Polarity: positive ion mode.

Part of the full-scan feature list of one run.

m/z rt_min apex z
501.444 17.32 9.9e0 -
519.465 17.33 2.7e1 -
527.535 17.33 2.3e1 -
619.441 17.33 1.0e1 -
762.752 17.33 8.1e0 -
607.594 17.34 5.0e1 -
549.511 17.34 3.3e1 -
498.503 17.34 2.1e1 -
686.647 17.34 4.4e1 -
553.549 17.34 4.1e1 -
623.625 17.34 4.0e1 -
560.520 17.34 3.9e1 -
508.491 17.34 3.3e1 -
587.526 17.34 3.2e1 -
583.492 17.34 2.9e1 -
531.471 17.34 2.3e1 -
463.404 17.34 1.3e1 -
619.586 17.35 4.9e1 -
638.650 17.35 4.8e1 -
546.507 17.35 3.1e1 -
102.093 17.35 2.9e1 -
570.600 17.35 2.8e1 -
551.528 17.36 4.8e1 -
631.589 17.36 4.2e1 -
586.524 17.36 3.3e1 -
549.522 17.36 3.0e1 -
158.966 17.36 2.5e1 -
742.692 17.36 1.7e1 -
1100.966 17.36 1.3e1 -
647.627 17.37 3.6e1 -
673.633 17.37 2.8e1 -
509.483 17.37 2.2e1 -
487.389 17.37 1.9e1 -
304.972 17.37 8.1e0 -
674.640 17.38 4.3e1 -
523.494 17.38 3.2e1 -
684.638 17.38 2.8e1 -
339.352 17.38 2.4e1 -
543.460 17.38 2.2e1 -
136.028 17.38 2.1e1 -
738.694 17.38 1.4e1 -
107.971 17.38 1.0e1 -
146.984 17.39 4.4e1 -
623.631 17.39 3.7e1 -
665.667 17.39 3.1e1 -
645.615 17.39 2.6e1 -
494.460 17.39 2.3e1 -
355.274 17.39 1.3e1 -
536.524 17.39 4.6e1 -
574.526 17.39 4.0e1 -
704.686 17.39 3.4e1 -
507.475 17.39 2.3e1 -
527.435 17.39 1.3e1 -
273.174 17.40 4.8e1 -
658.634 17.40 4.6e1 -
182.190 17.40 3.9e1 -
714.686 17.40 3.1e1 -
542.559 17.40 2.8e1 -
687.657 17.40 2.3e1 -
465.412 17.40 1.8e1 -
124.088 17.40 1.4e1 -
157.089 17.40 1.0e1 -
537.511 17.41 3.6e1 -
661.643 17.41 2.9e1 -
226.958 17.42 3.8e1 -
516.461 17.42 1.6e1 -
1142.966 17.42 1.4e1 -
457.365 17.42 9.9e0 -
522.498 17.43 4.3e1 -
557.489 17.43 3.4e1 -
615.561 17.43 3.1e1 -
497.475 17.43 2.2e1 -
102.093 17.43 2.1e1 -
493.446 17.43 1.6e1 -
489.404 17.43 1.2e1 -
515.430 17.43 1.1e1 -
619.583 17.44 4.3e1 -
600.547 17.44 3.9e1 -
575.514 17.44 3.8e1 -
533.487 17.44 2.8e1 -
217.105 17.44 2.2e1 -
544.492 17.44 1.6e1 -
550.529 17.44 4.6e1 -
597.606 17.44 3.8e1 -
555.552 17.44 2.3e1 -
621.442 17.44 1.3e1 -
173.081 17.44 1.2e1 -
587.530 17.45 4.3e1 -
549.509 17.45 4.2e1 -
496.492 17.45 2.5e1 -
773.747 17.45 1.8e1 -
609.496 17.45 1.4e1 -
304.976 17.45 9.1e0 -
573.513 17.46 2.5e1 -
661.511 17.46 1.5e1 -
419.333 17.46 1.4e1 -
565.552 17.47 5.0e1 -
678.680 17.47 4.6e1 -
642.588 17.47 3.5e1 -
670.625 17.47 3.4e1 -
